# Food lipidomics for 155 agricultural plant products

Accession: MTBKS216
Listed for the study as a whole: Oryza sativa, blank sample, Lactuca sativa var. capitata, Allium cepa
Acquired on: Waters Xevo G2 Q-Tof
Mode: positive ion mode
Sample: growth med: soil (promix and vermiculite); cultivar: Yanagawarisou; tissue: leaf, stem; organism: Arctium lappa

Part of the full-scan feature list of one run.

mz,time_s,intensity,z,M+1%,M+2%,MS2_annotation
743.433,143,2.9e3,-,-,-,
660.423,143,2.3e3,1,25,-,
585.424,144,1.6e3,-,-,-,
784.470,145,3.9e3,-,-,-,
772.514,145,2.4e3,-,-,-,
1149.324,149,6.8e3,3,206,-,
331.284,150,1.0e4,-,-,-,
313.273,150,7.8e3,1,22,-,
748.475,151,3.2e3,1,42,-,
601.422,153,1.3e5,1,41,9,C40H57O4+
600.416,153,6.0e4,-,-,-,
583.413,153,4.0e4,1,47,13,
565.404,153,1.4e4,1,46,-,
181.123,153,3.9e3,-,-,-,
476.340,153,3.0e3,-,-,-,
728.495,153,2.5e3,-,-,-,
599.410,154,5.2e3,-,-,-,
636.424,154,3.4e3,-,-,-,
617.417,154,1.9e3,-,-,-,
357.301,156,5.0e3,1,25,-,
415.300,156,1.5e3,-,-,-,
828.539,156,4.4e3,-,-,-,
1077.895,156,1.7e3,-,-,-,
786.492,157,1.5e4,1,37,-,
824.551,157,8.8e3,1,40,17,
829.530,157,2.8e3,-,-,-,
1077.562,157,2.3e3,-,-,-,
841.550,157,1.6e3,-,-,-,
282.222,158,2.2e4,-,-,-,
601.422,162,2.9e5,1,42,10,C40H57O4+
491.351,162,2.7e3,1,35,-,
221.156,162,2.3e3,-,-,-,
1071.547,162,2.0e3,-,-,-,
986.601,163,5.8e3,1,43,16,
970.598,163,5.7e3,1,51,-,
970.605,164,4.6e3,1,62,16,
968.592,164,3.3e3,-,-,-,
773.525,164,1.5e3,-,-,-,
822.534,165,2.5e3,-,-,-,
763.491,166,7.7e3,1,25,-,
